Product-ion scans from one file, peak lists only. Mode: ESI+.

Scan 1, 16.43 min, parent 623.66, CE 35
strong (>30%): 344.28 495.12 605.64 606.48
medium (5-30%): 263.04 307.12 332.22 403.28 431.16 434.92

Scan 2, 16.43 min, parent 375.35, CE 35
strong (>30%): 306.99 310.92
medium (5-30%): 223.92 239.95 241.94 249.01 270.01 328.82 330.06 346.69

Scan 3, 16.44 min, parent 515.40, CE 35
strong (>30%): 174.96 256.99 498.36
medium (5-30%): 242.14 271.13 274.13 341.14 364.95 387.07 497.31

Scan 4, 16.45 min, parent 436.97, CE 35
strong (>30%): 344.94
medium (5-30%): 309.01

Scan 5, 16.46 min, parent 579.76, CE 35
strong (>30%): 311.11 429.03 435.06 451.09 452.18 504.88 516.16 561.43 562.30 570.73

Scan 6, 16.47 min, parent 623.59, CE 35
strong (>30%): 344.27 605.49 606.42
medium (5-30%): 263.17 307.03 332.27 403.26 431.23 434.95 495.12

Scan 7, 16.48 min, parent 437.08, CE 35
strong (>30%): 344.92
medium (5-30%): 309.00

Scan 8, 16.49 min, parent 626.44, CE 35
strong (>30%): 498.09 499.07 553.28 562.73 607.56 608.46 617.55
medium (5-30%): 551.88 553.91 609.30

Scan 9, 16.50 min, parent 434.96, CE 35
strong (>30%): 306.99

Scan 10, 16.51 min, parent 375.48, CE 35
strong (>30%): 306.99 310.99
medium (5-30%): 223.80 249.09 269.96 300.94 308.02 328.95 329.99 346.69

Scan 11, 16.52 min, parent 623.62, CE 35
strong (>30%): 605.46 606.52
medium (5-30%): 263.18 307.13 332.16 344.23 403.19 431.13 434.96 495.11

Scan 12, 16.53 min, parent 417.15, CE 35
strong (>30%): 174.97 254.18 399.40
medium (5-30%): 204.76 214.84 216.07 342.93 344.96 363.45 398.25

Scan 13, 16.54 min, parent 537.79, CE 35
strong (>30%): 351.90 408.85 409.98 519.36 520.07
medium (5-30%): 282.14 298.81 299.76 477.33 528.10

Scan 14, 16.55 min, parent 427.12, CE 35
strong (>30%): 214.83 298.91 344.94
medium (5-30%): 232.73 241.97 296.83 307.14 316.82 408.83 410.11

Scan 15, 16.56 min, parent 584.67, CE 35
strong (>30%): 456.81
medium (5-30%): 373.06 435.03 454.78 510.83 520.18 566.27 567.39 575.09 575.89

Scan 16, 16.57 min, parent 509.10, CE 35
strong (>30%): 434.93
weak (<5%): 345.08 380.99

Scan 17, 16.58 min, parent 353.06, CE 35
strong (>30%): 224.74 226.80 288.98 296.89
medium (5-30%): 202.06 225.86 242.74 244.83 314.78 334.84

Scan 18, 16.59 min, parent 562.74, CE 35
strong (>30%): 553.48 554.12
medium (5-30%): 544.85 545.50
weak (<5%): 435.05 489.76

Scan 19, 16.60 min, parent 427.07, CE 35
strong (>30%): 214.76 232.61 299.02 345.11
medium (5-30%): 241.86 307.02 353.02 382.25 408.20 409.11

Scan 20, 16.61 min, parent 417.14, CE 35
strong (>30%): 175.02 399.40
medium (5-30%): 158.08 204.78 214.74 216.15 254.22 345.06 363.29 398.47

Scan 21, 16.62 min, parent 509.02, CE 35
strong (>30%): 434.93
medium (5-30%): 345.00 380.92

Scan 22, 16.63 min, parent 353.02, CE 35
strong (>30%): 224.72 289.08 296.77
medium (5-30%): 201.83 225.91 226.78 242.81 244.85 278.95 314.76

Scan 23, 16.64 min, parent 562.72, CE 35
strong (>30%): 553.41 554.10
medium (5-30%): 544.61 545.25
weak (<5%): 490.09 498.57

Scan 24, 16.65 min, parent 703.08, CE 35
strong (>30%): 307.11 434.82 575.03
medium (5-30%): 558.15 635.49 638.67 640.02 684.30 685.21 693.62

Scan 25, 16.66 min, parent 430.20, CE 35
strong (>30%): 244.72 302.01 342.12 355.99 358.68 359.74 365.91 411.38 412.09 420.28

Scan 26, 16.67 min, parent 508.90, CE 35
strong (>30%): 434.95
medium (5-30%): 345.05 380.93 500.10

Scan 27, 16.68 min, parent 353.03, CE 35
strong (>30%): 224.82 226.93 288.96 296.91
medium (5-30%): 201.97 215.97 242.90 244.84 314.76 334.97

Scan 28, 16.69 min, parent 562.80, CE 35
strong (>30%): 553.40 554.10
medium (5-30%): 489.70 544.87 545.48

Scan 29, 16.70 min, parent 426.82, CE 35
strong (>30%): 240.79
medium (5-30%): 214.79 232.60 258.73 298.02 298.82 345.04 409.02
weak (<5%): 315.73

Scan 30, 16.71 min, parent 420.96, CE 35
strong (>30%): 307.02 365.05 403.10 411.62
medium (5-30%): 331.23 345.24 346.12 377.17 402.12 420.96
